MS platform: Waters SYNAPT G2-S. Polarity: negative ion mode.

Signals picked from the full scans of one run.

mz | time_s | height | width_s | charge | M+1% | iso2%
319.175 | 407 | 1.6e3 | 12 | - | - | -
391.232 | 407 | 1.5e3 | 24 | - | - | -
499.253 | 407 | 1.4e3 | 49 | - | - | -
297.171 | 407 | 1.4e3 | 57 | - | - | -
337.164 | 407 | 1.1e3 | 41 | - | - | -
353.198 | 407 | 8.6e2 | 49 | - | - | -
453.247 | 407 | 8.0e2 | 44 | - | - | -
309.170 | 407 | 7.6e2 | 24 | - | - | -
525.195 | 407 | 6.9e2 | 37 | - | - | -
429.247 | 407 | 6.9e2 | 32 | - | - | -
281.175 | 407 | 4.7e2 | 85 | - | - | -
237.111 | 412 | 1.5e3 | 29 | - | - | -
349.200 | 412 | 1.4e3 | 41 | - | - | -
357.153 | 412 | 1.1e3 | 25 | - | - | -
519.316 | 412 | 1.0e3 | 32 | - | - | -
327.179 | 412 | 8.1e2 | 122 | - | - | -
451.191 | 412 | 7.6e2 | 42 | - | - | -
237.150 | 412 | 6.7e2 | 81 | - | - | -
444.196 | 412 | 5.8e2 | 20 | - | - | -
475.288 | 412 | 3.7e2 | 33 | - | - | -
515.284 | 415 | 1.4e3 | 42 | - | - | -
351.179 | 415 | 1.4e3 | 25 | - | - | -
489.194 | 415 | 8.5e2 | 29 | - | - | -
351.217 | 415 | 6.5e2 | 40 | - | - | -
487.289 | 415 | 6.4e2 | 37 | - | - | -
323.186 | 415 | 6.0e2 | 77 | - | - | -
441.247 | 415 | 5.8e2 | 57 | - | - | -
485.273 | 415 | 5.6e2 | 29 | - | - | -
403.231 | 415 | 4.3e2 | 45 | - | - | -
228.009 | 415 | 3.9e2 | 49 | - | - | -
517.298 | 420 | 1.6e3 | 29 | - | - | -
493.243 | 420 | 1.3e3 | 54 | - | - | -
405.247 | 420 | 1.3e3 | 24 | - | - | -
401.217 | 420 | 1.0e3 | 29 | - | - | -
402.194 | 420 | 9.3e2 | 22 | - | - | -
457.242 | 420 | 7.4e2 | 37 | - | - | -
513.230 | 420 | 7.1e2 | 41 | - | - | -
503.284 | 420 | 6.5e2 | 29 | - | - | -
557.259 | 420 | 5.4e2 | 25 | - | - | -
551.244 | 424 | 1.4e3 | 42 | - | - | -
341.196 | 424 | 9.9e2 | 49 | - | - | -
543.279 | 424 | 8.8e2 | 29 | - | - | -
313.201 | 424 | 7.1e2 | 37 | - | - | -
496.261 | 424 | 6.1e2 | 57 | - | - | -
493.206 | 424 | 5.8e2 | 25 | - | - | -
453.168 | 424 | 4.2e2 | 32 | - | - | -
501.268 | 428 | 1.3e3 | 15 | - | - | -
561.264 | 428 | 7.3e2 | 28 | - | - | -
443.262 | 428 | 6.6e2 | 32 | - | - | -
371.243 | 428 | 6.5e2 | 69 | - | - | -
489.232 | 432 | 1.6e3 | 12 | - | - | -
473.247 | 432 | 1.5e3 | 33 | - | - | -
439.156 | 432 | 1.3e3 | 28 | 1 | 24 | -
379.182 | 432 | 1.3e3 | 28 | - | - | -
496.219 | 432 | 1.3e3 | 12 | - | - | -
195.139 | 432 | 9.0e2 | 40 | - | - | -
503.319 | 432 | 7.1e2 | 33 | - | - | -
239.164 | 432 | 7.1e2 | 61 | - | - | -
267.159 | 432 | 6.9e2 | 97 | - | - | -
283.190 | 432 | 6.0e2 | 77 | - | - | -
327.217 | 432 | 5.9e2 | 37 | - | - | -
225.069 | 432 | 5.6e2 | 15 | - | - | -
355.212 | 432 | 4.7e2 | 25 | - | - | -
541.265 | 432 | 3.9e2 | 42 | - | - | -
315.216 | 432 | 3.5e2 | 35 | - | - | -
516.288 | 436 | 1.4e3 | 28 | - | - | -
304.158 | 436 | 1.0e3 | 20 | - | - | -
323.147 | 436 | 8.6e2 | 25 | - | - | -
367.210 | 436 | 5.9e2 | 24 | - | - | -
455.262 | 436 | 5.7e2 | 45 | - | - | -
357.191 | 436 | 5.1e2 | 32 | - | - | -
457.280 | 436 | 5.0e2 | 28 | - | - | -
519.281 | 436 | 3.1e2 | 25 | - | - | -
495.256 | 440 | 1.2e3 | 49 | - | - | -
351.163 | 440 | 8.8e2 | 20 | - | - | -
321.168 | 440 | 8.3e2 | 24 | - | - | -
279.160 | 440 | 7.0e2 | 13 | - | - | -
479.264 | 440 | 6.4e2 | 37 | - | - | -
501.304 | 440 | 5.2e2 | 42 | - | - | -
243.160 | 444 | 1.5e3 | 21 | - | - | -
427.214 | 444 | 1.5e3 | 20 | - | - | -
337.164 | 444 | 1.4e3 | 17 | - | - | -
225.061 | 444 | 1.2e3 | 37 | - | - | -
491.320 | 444 | 1.0e3 | 25 | - | - | -
433.243 | 444 | 9.4e2 | 37 | - | - | -
459.259 | 444 | 6.7e2 | 28 | - | - | -
328.158 | 444 | 6.6e2 | 17 | - | - | -
275.125 | 444 | 6.1e2 | 25 | - | - | -
445.278 | 444 | 4.0e2 | 25 | - | - | -
209.155 | 449 | 1.5e3 | 25 | - | - | -
463.193 | 449 | 1.5e3 | 28 | - | - | -
307.154 | 449 | 1.1e3 | 17 | - | - | -
469.242 | 449 | 1.1e3 | 74 | - | - | -
347.206 | 449 | 7.1e2 | 28 | - | - | -
489.209 | 449 | 6.6e2 | 37 | - | - | -
335.148 | 449 | 6.2e2 | 37 | - | - | -
393.190 | 449 | 6.0e2 | 28 | - | - | -
505.329 | 449 | 4.4e2 | 28 | - | - | -
281.136 | 449 | 4.3e2 | 25 | - | - | -
307.192 | 449 | 3.8e2 | 41 | - | - | -
